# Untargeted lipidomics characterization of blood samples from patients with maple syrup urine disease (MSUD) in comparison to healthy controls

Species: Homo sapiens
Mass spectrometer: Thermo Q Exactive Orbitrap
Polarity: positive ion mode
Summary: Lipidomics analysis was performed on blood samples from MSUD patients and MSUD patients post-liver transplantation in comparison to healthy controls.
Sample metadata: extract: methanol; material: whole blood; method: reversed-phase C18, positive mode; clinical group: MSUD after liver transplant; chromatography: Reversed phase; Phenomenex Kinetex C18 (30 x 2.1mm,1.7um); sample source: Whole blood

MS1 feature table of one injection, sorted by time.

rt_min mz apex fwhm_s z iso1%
0.75 335.199 7.2e4 9 1 24
0.75 183.138 3.5e4 7 - -
0.75 384.275 3.3e4 13 - -
0.75 957.450 3.1e4 5 - -
0.75 516.273 1.5e4 5 - -
0.75 202.056 1.5e4 34 - -
0.75 260.149 1.2e4 21 - -
0.77 297.243 2.3e5 9 1 19
0.77 319.225 4.8e4 9 - -
0.77 570.283 4.0e4 9 - -
0.77 339.290 3.9e4 12 - -
0.77 251.237 3.7e4 7 - -
0.77 263.237 2.5e4 45 - -
0.77 736.136 2.1e4 13 - -
0.77 389.230 1.7e4 12 - -
0.77 396.311 1.6e4 17 - -
0.77 293.211 1.2e4 10 - -
0.77 195.102 1.1e4 7 - -
0.79 546.283 1.5e5 9 1 33
0.79 462.298 1.1e5 8 1 24
0.79 202.092 7.9e4 96 - -
0.79 480.309 4.9e4 14 1 27
0.79 349.238 4.2e4 9 - -
0.79 359.222 3.2e4 8 - -
0.79 397.178 2.7e4 8 - -
0.79 298.188 2.6e4 28 - -
0.79 373.121 2.5e4 7 - -
0.79 1249.358 2.3e4 13 1 85
0.79 389.095 2.2e4 5 - -
0.79 298.274 1.6e4 13 - -
0.79 367.249 1.5e4 5 - -
0.79 314.147 1.3e4 17 - -
0.79 714.189 1.3e4 12 - -
0.79 167.118 1.1e4 8 - -
0.82 614.182 2.0e5 18 1 36
0.82 698.180 8.9e4 19 1 39
0.82 563.266 5.4e4 5 - -
0.82 484.255 3.8e4 7 - -
0.82 361.274 1.8e4 10 - -
0.82 192.138 1.6e4 31 - -
0.82 627.669 1.5e4 10 - -
0.82 1269.302 9.9e3 5 - -
0.84 714.154 1.4e5 15 1 40
0.84 657.204 1.2e5 15 1 42
0.84 1231.348 5.4e4 12 1 94
0.84 423.157 2.4e4 5 - -
0.84 455.254 1.7e4 5 - -
0.84 151.087 9.8e3 15 - -
0.86 304.300 9.1e4 8 1 20
0.86 183.098 3.9e4 49 - -
0.86 522.239 3.0e4 5 - -
0.86 251.128 2.4e4 32 - -
0.86 638.331 2.4e4 8 - -
0.86 463.213 1.9e4 5 - -
0.86 449.149 1.9e4 5 - -
0.86 165.091 1.4e4 28 - -
0.86 136.076 1.2e4 18 - -
0.86 268.176 1.1e4 17 - -
0.86 142.072 1.0e4 7 - -
0.86 155.082 9.8e3 10 - -
0.88 230.248 1.2e5 8 1 16
0.88 603.294 2.9e4 5 - -
0.88 621.303 2.9e4 5 - -
0.88 522.283 2.1e4 8 - -
0.88 230.175 2.1e4 56 - -
0.88 451.165 1.6e4 5 - -
0.88 633.179 1.3e4 18 - -
0.88 413.267 1.1e4 10 - -
0.88 347.243 1.0e4 18 - -
0.90 422.327 2.8e5 6 1 27
0.90 572.299 3.0e4 13 - -
0.90 784.382 2.5e4 5 - -
0.90 554.176 1.6e4 36 - -
0.92 666.398 4.3e4 5 - -
0.92 682.356 2.5e4 5 - -
0.94 696.373 8.2e4 6 1 41
0.94 542.207 1.9e4 6 - -
0.94 140.002 1.5e4 42 - -
0.94 215.164 1.4e4 18 - -
0.94 166.098 1.1e4 15 - -
0.96 596.356 6.8e4 5 - -
0.96 142.035 2.5e4 54 - -
0.96 548.299 2.4e4 7 - -
0.96 221.154 1.7e4 26 - -
0.96 337.214 1.3e4 18 - -
0.96 394.302 1.3e4 19 - -
0.99 264.269 3.1e5 8 1 22
0.99 362.246 1.1e5 8 1 20
0.99 542.325 1.1e5 6 1 26
0.99 402.238 1.0e5 8 1 21
0.99 418.212 7.7e4 6 - -
0.99 506.265 7.3e4 5 - -
0.99 478.322 5.8e4 8 - -
0.99 314.269 2.5e4 23 - -
0.99 254.248 2.4e4 9 - -
0.99 282.279 2.1e4 8 - -
0.99 459.251 2.1e4 6 - -
0.99 272.259 2.0e4 30 - -
0.99 199.076 1.1e4 19 - -
1.01 610.372 1.7e5 5 - -
1.01 518.325 1.1e5 8 1 30
1.01 299.258 4.5e4 15 - -
1.01 433.332 3.8e4 7 - -
1.01 710.388 2.0e4 8 - -
1.01 144.982 1.4e4 36 - -
1.01 417.336 1.2e4 21 - -
1.01 221.087 1.0e4 9 - -
1.01 324.238 9.8e3 9 - -
1.03 500.277 1.4e5 5 1 29
1.03 574.353 1.4e5 5 1 27
1.03 194.118 9.1e4 78 - -
1.03 344.280 9.1e4 8 - -
1.03 309.243 7.6e4 8 - -
1.03 181.028 6.4e4 109 - -
1.03 708.445 5.7e4 5 - -
1.03 277.217 4.2e4 9 - -
1.03 365.209 3.8e4 10 - -
1.03 227.223 3.7e4 73 - -
1.03 694.430 3.2e4 5 - -
1.03 387.137 2.9e4 8 - -
1.03 344.227 2.3e4 9 - -
1.03 139.075 2.3e4 52 - -
1.03 291.232 2.0e4 9 - -
1.03 321.241 2.0e4 26 - -
1.03 262.150 2.0e4 58 - -
1.03 316.285 1.6e4 10 - -
1.03 142.050 1.5e4 34 - -
1.03 128.071 1.4e4 31 - -
1.03 763.303 1.4e4 21 - -
1.03 352.321 1.4e4 38 - -
1.03 163.112 1.3e4 15 - -
1.03 264.172 1.2e4 23 - -
1.03 197.154 1.2e4 10 - -
1.05 426.262 1.3e5 8 - -
1.05 626.331 1.0e5 5 - -
1.05 476.277 4.3e4 10 - -
1.05 214.253 1.6e4 30 - -
1.05 315.179 1.4e4 25 - -
1.05 253.180 1.3e4 40 - -
1.05 241.144 1.1e4 21 - -
1.05 252.189 1.0e4 22 - -
1.07 498.283 1.9e5 5 - -
1.07 573.304 9.4e4 5 - -
1.07 555.293 7.1e4 5 - -
1.07 267.160 1.1e4 12 - -
1.10 436.283 2.7e5 7 - -
1.10 532.281 9.0e4 8 - -
1.10 722.461 5.6e4 8 1 50
1.10 516.307 5.5e4 5 - -
1.10 374.327 2.2e4 7 - -
1.10 720.445 1.9e4 7 - -
1.10 227.164 1.4e4 31 - -
1.10 204.114 1.2e4 22 - -
1.10 305.248 1.2e4 13 - -
1.10 253.191 1.1e4 12 - -
1.10 228.123 1.0e4 17 - -
1.12 640.346 3.3e5 5 1 31
1.12 386.327 1.7e5 7 1 24
1.12 512.336 1.7e5 5 - -
1.12 404.254 5.7e4 5 - -
1.12 298.274 3.6e4 9 - -
1.12 280.264 3.4e4 13 - -
1.12 1010.539 2.8e4 7 - -
1.12 242.124 1.7e4 49 - -
1.12 388.254 1.3e4 14 - -
1.14 394.272 4.7e4 7 - -
1.14 574.315 3.5e4 5 - -
1.14 153.102 1.9e4 48 - -
1.14 262.165 1.5e4 26 - -
1.14 167.118 1.3e4 13 - -
1.14 265.217 1.3e4 31 - -
1.16 452.277 2.1e5 7 1 26
1.16 298.347 8.6e4 8 - -
1.16 753.449 7.3e4 5 - -
1.16 846.549 5.2e4 16 1 41
1.16 594.341 4.6e4 5 - -
1.16 293.211 3.8e4 10 - -
1.16 325.238 3.4e4 8 - -
1.16 599.320 3.2e4 5 - -
1.16 255.232 2.0e4 53 - -
1.16 509.383 1.9e4 8 - -
1.16 311.258 1.5e4 14 - -
1.16 183.138 1.5e4 8 - -
1.18 401.342 1.1e5 5 - -
1.18 343.154 2.5e4 51 - -
1.18 150.092 1.4e4 36 - -
1.18 832.241 1.4e4 26 - -
1.18 300.202 1.3e4 9 - -
1.20 393.240 2.3e5 5 - -
1.20 417.278 1.5e5 8 1 26
1.20 360.257 1.2e5 9 1 23
1.20 462.298 1.1e5 8 1 28
1.20 428.277 9.0e4 4 - -
1.20 313.274 7.7e4 8 - -
1.20 1181.590 3.4e4 18 - -
1.20 804.502 2.2e4 14 - -
1.20 467.374 1.6e4 12 - -
1.23 652.418 2.6e5 8 - -
1.23 582.296 1.3e5 5 1 40
1.23 412.342 1.0e5 5 - -
1.23 566.322 9.1e4 5 - -
1.23 634.453 3.1e4 8 - -
1.23 337.274 3.1e4 10 - -
1.23 255.159 1.9e4 51 - -
1.23 342.247 1.6e4 5 - -
1.23 848.562 1.5e4 13 - -
1.25 152.047 1.3e5 89 - -
1.25 474.358 1.2e5 4 - -
1.25 154.044 5.6e4 61 - -
1.25 210.100 5.1e4 75 - -
1.25 176.139 5.1e4 68 - -
1.25 622.335 4.2e4 7 - -
1.25 339.290 3.9e4 12 - -
1.25 547.309 3.7e4 10 - -
1.25 590.426 3.4e4 9 - -
1.25 399.267 3.1e4 5 - -
1.25 358.241 2.5e4 7 - -
1.27 524.275 1.5e5 5 - -
1.27 440.277 1.2e5 4 - -
1.27 1111.624 7.1e4 12 1 64
1.27 512.298 6.1e4 5 - -
1.27 540.249 5.8e4 5 - -
1.27 297.082 4.5e4 8 - -
1.27 333.242 4.3e4 7 - -
1.27 546.399 3.0e4 13 - -
1.27 444.298 2.8e4 5 - -
1.27 458.421 2.4e4 39 - -
1.27 550.316 2.3e4 9 - -
1.27 171.138 2.2e4 43 - -
1.27 286.238 2.1e4 49 - -
1.27 555.308 2.1e4 10 - -
1.27 1182.595 1.9e4 12 - -
1.27 246.243 1.8e4 38 - -
1.27 209.118 1.7e4 43 - -
1.27 139.988 1.7e4 49 - -
1.27 167.034 1.6e4 44 - -
1.27 576.312 1.6e4 9 - -
1.27 196.126 1.4e4 17 - -
1.27 165.091 1.4e4 10 - -
1.29 332.331 1.7e5 8 1 27
1.29 1165.596 1.5e5 8 1 53
1.29 569.323 1.2e5 7 2 61
1.29 267.172 1.1e5 102 - -
1.29 1137.640 9.7e4 7 1 70
1.29 556.315 4.8e4 9 2 56
1.29 500.275 4.7e4 7 - -
1.29 419.256 3.9e4 7 - -
1.29 437.267 2.9e4 5 - -
1.29 396.287 2.3e4 7 - -
1.29 181.170 2.1e4 36 - -
1.29 221.123 1.9e4 54 - -
1.29 335.126 1.9e4 24 - -
1.29 331.002 1.8e4 45 - -
1.29 197.117 1.8e4 45 - -
1.29 208.133 1.7e4 43 - -
1.29 213.113 1.5e4 36 - -
1.31 508.340 1.3e5 7 - -
1.31 568.315 1.2e5 5 2 55
1.31 570.355 1.0e5 10 - -
1.31 1135.625 1.0e5 5 1 48
1.31 313.143 9.2e4 104 - -
1.31 644.494 8.3e4 9 - -
1.31 443.294 5.7e4 7 - -
1.31 386.272 4.6e4 7 - -
1.31 178.123 4.0e4 129 - -
1.31 502.373 2.1e4 12 - -
1.31 243.159 1.7e4 48 - -
1.31 212.098 1.7e4 34 - -
1.31 134.118 1.4e4 45 - -
1.34 422.324 1.7e5 5 - -
1.34 438.297 1.0e5 4 - -
1.34 600.468 9.2e4 8 - -
1.34 650.366 2.6e4 8 - -
1.34 1183.604 2.5e4 16 - -
1.34 692.413 2.4e4 8 - -
1.34 259.152 2.4e4 38 - -
1.34 186.149 2.1e4 49 - -
1.34 368.264 2.0e4 38 - -
1.34 420.319 1.9e4 17 - -
1.34 241.180 1.9e4 49 - -
1.34 536.389 1.9e4 16 - -
1.34 222.114 1.7e4 49 - -
1.34 922.668 1.7e4 12 - -
1.34 128.071 1.4e4 10 - -
1.36 452.277 1.9e5 5 - -
1.36 559.308 5.5e4 6 - -
1.36 354.276 2.9e4 52 - -
1.38 624.386 1.6e5 5 - -
1.38 308.091 1.1e5 10 - -
1.38 556.440 8.1e4 8 - -
1.38 584.309 5.9e4 8 - -
1.38 399.250 4.3e4 61 - -
1.38 314.147 1.9e4 25 - -
1.38 288.181 1.7e4 45 - -
1.40 638.401 2.4e5 5 - -
1.40 650.402 1.4e5 5 - -
1.40 258.279 8.5e4 6 - -
1.40 1093.572 8.3e4 6 - -
1.40 561.325 7.5e4 6 2 67
1.40 878.640 4.0e4 21 - -
1.40 193.144 3.9e4 66 - -
1.40 152.143 3.6e4 52 - -
1.40 227.128 3.3e4 88 - -
1.40 184.189 2.9e4 25 - -
1.40 138.128 2.5e4 51 - -
1.40 199.999 2.2e4 52 - -
1.42 448.339 3.3e5 5 - -
1.42 300.289 3.1e5 6 1 13
1.42 282.279 2.9e5 6 1 23
1.42 578.329 2.1e5 5 - -
1.42 478.328 1.4e5 5 - -
1.42 184.073 1.2e5 10 - -
1.42 512.415 1.1e5 6 - -
1.42 834.613 7.4e4 10 1 36
1.42 269.247 6.4e4 106 - -
1.42 668.375 6.0e4 6 - -
1.42 1121.644 5.3e4 6 1 66
1.42 932.512 4.6e4 10 - -
1.42 244.154 3.6e4 13 - -
1.42 734.458 3.5e4 6 - -
1.42 934.525 3.5e4 10 - -
1.42 759.222 2.9e4 71 - -
1.42 255.195 2.7e4 61 - -
1.42 166.159 2.2e4 35 - -
1.42 277.128 2.0e4 53 - -
1.44 415.320 2.4e5 5 - -
1.44 564.270 1.7e5 4 - -
1.44 790.587 1.3e5 12 1 35
1.44 648.384 1.1e5 5 - -
1.44 468.389 1.0e5 8 - -
1.44 666.360 4.9e4 5 - -
1.44 373.323 3.4e4 36 - -
1.44 369.125 3.3e4 36 - -
1.44 612.183 3.0e4 44 - -
1.44 678.397 2.9e4 8 - -
1.44 280.162 2.9e4 45 - -
1.44 136.112 2.7e4 77 - -
1.44 634.370 2.7e4 9 - -
1.44 686.203 2.7e4 65 - -
1.44 181.122 2.6e4 80 - -
1.44 241.216 2.5e4 43 - -
1.44 660.516 2.4e4 8 - -
1.44 185.117 2.2e4 61 - -
1.44 199.133 2.2e4 51 - -
1.44 198.149 2.1e4 39 - -
1.44 205.111 2.1e4 30 - -
1.44 188.128 2.0e4 57 - -
1.44 231.159 2.0e4 40 - -
1.44 155.107 2.0e4 65 - -
1.46 313.273 3.0e5 9 1 18
1.46 284.331 2.8e5 6 1 17
1.46 469.388 2.8e5 5 - -
1.46 436.282 2.3e5 6 - -
1.46 492.248 1.3e5 6 - -
1.46 746.561 1.3e5 19 1 37
1.46 674.229 1.1e5 14 1 50
1.46 734.250 9.4e4 18 1 54
1.46 473.373 9.3e4 5 - -
1.46 1053.577 8.5e4 5 - -
1.46 682.392 5.8e4 13 - -
1.46 1079.590 5.5e4 6 - -
1.46 556.458 5.1e4 6 - -
1.46 151.097 5.0e4 113 - -
1.46 722.458 4.6e4 10 - -
1.46 1119.582 2.8e4 8 - -
1.46 403.232 2.2e4 30 - -
1.46 293.196 2.2e4 56 - -
1.48 402.358 2.6e5 6 1 24
1.48 638.366 2.1e5 8 - -
1.48 538.313 1.9e5 5 - -
1.48 339.289 1.7e5 7 - -
1.48 580.408 1.6e5 5 - -
1.48 702.535 1.5e5 18 - -
1.48 424.363 8.0e4 6 - -
1.48 723.463 3.8e4 12 - -
1.48 411.325 2.5e4 9 - -
1.51 658.509 2.2e5 21 1 35
1.51 521.420 1.7e5 8 - -
1.51 302.305 1.5e5 8 - -
1.51 326.378 1.5e5 7 - -
1.51 539.430 8.6e4 8 - -
1.51 636.387 8.3e4 13 - -
1.51 708.408 6.1e4 7 - -
1.51 380.337 5.0e4 17 - -
1.51 293.247 4.7e4 5 - -
1.51 678.433 4.5e4 12 - -
1.51 1077.580 3.6e4 7 - -
1.51 223.169 3.4e4 35 - -
1.51 914.501 2.8e4 21 - -
1.53 138.091 2.8e5 132 - -
1.53 614.483 2.5e5 17 1 34
1.53 572.371 1.2e5 4 - -
1.53 309.242 1.1e5 8 - -
1.53 620.392 1.0e5 7 - -
1.53 199.999 2.3e4 11 - -
1.55 445.309 3.3e5 7 1 26
1.55 622.407 2.8e5 8 - -
1.55 502.290 2.6e5 5 - -
1.55 421.271 2.6e5 4 - -
1.55 574.867 1.4e5 4 2 85
